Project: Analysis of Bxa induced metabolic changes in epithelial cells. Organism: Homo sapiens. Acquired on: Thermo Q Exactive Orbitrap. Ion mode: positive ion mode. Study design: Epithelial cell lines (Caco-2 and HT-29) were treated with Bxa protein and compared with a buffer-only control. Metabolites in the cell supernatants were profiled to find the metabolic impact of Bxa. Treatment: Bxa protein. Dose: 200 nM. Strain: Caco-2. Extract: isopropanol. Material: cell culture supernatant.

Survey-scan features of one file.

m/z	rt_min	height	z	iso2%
170.060	6.65	2.6e4	-	-
130.065	6.65	2.4e4	-	-
145.076	6.65	2.4e4	-	-
796.622	6.65	2.3e4	1	16
409.187	6.65	6.2e4	1	-
431.169	6.65	3.2e4	1	-
679.223	6.65	3.1e4	1	-
475.133	6.66	6.7e4	1	-
158.060	6.66	2.3e4	-	-
591.178	6.66	5.0e4	1	-
798.601	6.66	4.1e4	1	-
768.591	6.66	3.4e4	1	-
780.553	6.66	1.8e4	1	-
173.071	6.66	1.8e4	-	-
196.170	6.67	1.7e5	-	-
744.591	6.67	1.1e5	1	13
186.087	6.67	4.8e4	-	-
146.092	6.68	1.5e5	1	-
144.982	6.68	1.5e5	-	-
140.143	6.68	3.9e4	-	-
158.084	6.68	3.0e4	1	-
87.625	6.68	2.5e4	-	-
87.735	6.68	1.8e4	-	-
87.624	6.69	3.8e4	-	-
317.049	6.69	2.4e4	-	-
87.400	6.69	1.9e4	-	-
325.053	6.69	3.6e4	-	-
196.170	6.70	1.9e5	-	-
102.128	6.70	1.3e5	-	-
134.060	6.70	5.0e4	-	-
197.128	6.70	2.6e4	-	-
144.982	6.70	1.8e5	-	-
772.585	6.70	5.4e4	1	-
172.085	6.72	3.3e4	-	-
718.575	6.72	5.6e4	1	11
84.510	6.72	4.3e4	-	-
84.621	6.72	3.2e4	-	-
84.622	6.72	2.1e4	-	-
303.071	6.73	1.1e5	1	-
203.081	6.73	1.0e5	-	-
84.509	6.73	7.2e4	-	-
192.065	6.73	7.0e4	1	-
253.056	6.73	2.1e4	-	-
746.570	6.74	1.1e5	1	-
170.087	6.74	1.8e4	-	-
746.606	6.74	1.4e5	1	11
170.077	6.74	3.9e4	-	-
433.093	6.74	3.1e4	1	-
117.066	6.75	1.0e5	-	-
146.980	6.75	9.7e4	1	-
172.088	6.75	1.8e4	-	-
347.035	6.75	1.8e4	-	-
353.936	6.76	3.5e4	-	-
171.078	6.76	1.8e4	-	-
74.096	6.76	1.8e5	1	-
748.585	6.76	4.5e4	1	10
381.870	6.76	1.9e4	-	-
170.085	6.77	3.7e4	-	-
100.112	6.77	4.5e4	-	-
121.966	6.77	3.8e4	-	-
102.128	6.78	1.4e5	-	-
203.081	6.78	1.2e5	-	-
171.185	6.78	6.2e4	1	-
101.071	6.78	6.0e4	-	-
158.964	6.78	2.7e4	-	-
484.835	6.78	2.0e4	-	-
216.923	6.78	1.9e4	-	-
226.952	6.79	6.3e4	-	-
424.868	6.79	2.5e4	-	-
324.077	6.79	2.2e4	-	-
167.154	6.79	1.8e4	-	-
296.046	6.80	1.1e5	-	-
720.554	6.80	4.8e4	1	9
721.594	6.80	2.5e4	1	-
203.081	6.80	1.1e5	-	-
301.285	6.80	2.8e4	-	-
346.025	6.81	8.6e4	1	-
184.170	6.81	2.0e4	-	-
278.038	6.81	5.9e4	1	-
720.591	6.81	5.2e4	-	-
564.359	6.81	3.0e4	1	-
552.167	6.81	2.7e4	1	-
250.178	6.81	2.7e4	-	-
533.086	6.81	1.8e4	-	-
706.538	6.82	9.6e4	1	9
118.065	6.82	8.5e4	-	-
136.048	6.82	3.1e4	-	-
756.552	6.82	3.1e4	1	-
728.521	6.82	2.3e4	1	-
406.132	6.82	2.0e4	-	-
534.192	6.82	4.4e4	1	-
556.174	6.82	3.1e4	1	-
166.079	6.82	2.8e4	-	-
146.118	6.82	2.2e4	-	-
578.155	6.84	3.1e4	1	-
91.054	6.84	2.4e4	-	-
205.068	6.84	1.9e4	-	-
562.190	6.85	5.4e4	1	-
227.079	6.85	2.0e4	-	-
371.327	6.85	1.9e4	-	-
